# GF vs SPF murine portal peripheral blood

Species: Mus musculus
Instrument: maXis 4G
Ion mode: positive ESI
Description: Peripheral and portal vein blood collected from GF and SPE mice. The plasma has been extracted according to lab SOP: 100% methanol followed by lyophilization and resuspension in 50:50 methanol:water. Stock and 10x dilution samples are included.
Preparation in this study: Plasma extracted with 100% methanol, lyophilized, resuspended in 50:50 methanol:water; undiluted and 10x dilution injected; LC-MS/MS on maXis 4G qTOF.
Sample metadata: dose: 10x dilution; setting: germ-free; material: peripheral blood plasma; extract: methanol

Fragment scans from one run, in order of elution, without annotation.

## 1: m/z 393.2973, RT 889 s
115.0757 = 11
167.0358 = 13
182.9463 = 11
211.1267 = 11
307.8952 = 14
321.3918 = 13
329.1731 = 15
347.1815 = 13
378.1712 = 11
393.2977 = 100

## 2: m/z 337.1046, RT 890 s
154.9986 = 19
166.9505 = 26
190.9937 = 22
205.0053 = 20
248.0056 = 19
261.0640 = 19
293.9047 = 19
298.3619 = 19
335.2287 = 29
337.1046 = 100

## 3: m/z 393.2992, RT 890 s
165.9961 = 8
193.9906 = 9
235.0368 = 9
245.9779 = 8
274.8867 = 9
293.8372 = 9
323.2317 = 9
347.1779 = 10
362.4077 = 11
393.2962 = 100

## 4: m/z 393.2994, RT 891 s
149.0234 = 17
178.9476 = 19
209.0326 = 13
249.1084 = 13
264.8860 = 15
281.1803 = 15
319.9450 = 15
350.1936 = 14
365.2163 = 32
393.2975 = 100

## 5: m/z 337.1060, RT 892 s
115.0107 = 9
154.9794 = 10
209.1319 = 11
249.9023 = 13
264.9524 = 12
276.8980 = 10
284.8465 = 11
327.8802 = 14
328.8729 = 9
337.1045 = 100

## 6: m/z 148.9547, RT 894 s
79.9400 = 15
84.9610 = 100
105.9646 = 14
116.9749 = 13
127.0044 = 32
128.0184 = 17
130.0084 = 20
130.9669 = 36
131.9308 = 15
132.0053 = 62

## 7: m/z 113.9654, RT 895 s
85.0753 = 17
90.9482 = 48
98.0262 = 18
100.0161 = 16
108.9556 = 10
113.9648 = 100

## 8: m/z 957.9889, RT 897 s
175.9870 = 7
270.9448 = 11
321.9275 = 9
577.9526 = 9
601.9693 = 7
693.9535 = 11
699.6417 = 7
708.5760 = 10
825.9854 = 19
957.9957 = 100

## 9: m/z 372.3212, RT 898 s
101.0601 = 16
129.0558 = 100
147.0671 = 15
214.8493 = 8
241.1822 = 7
259.1895 = 11
260.1920 = 7
314.9005 = 7
326.0531 = 7
327.8326 = 6
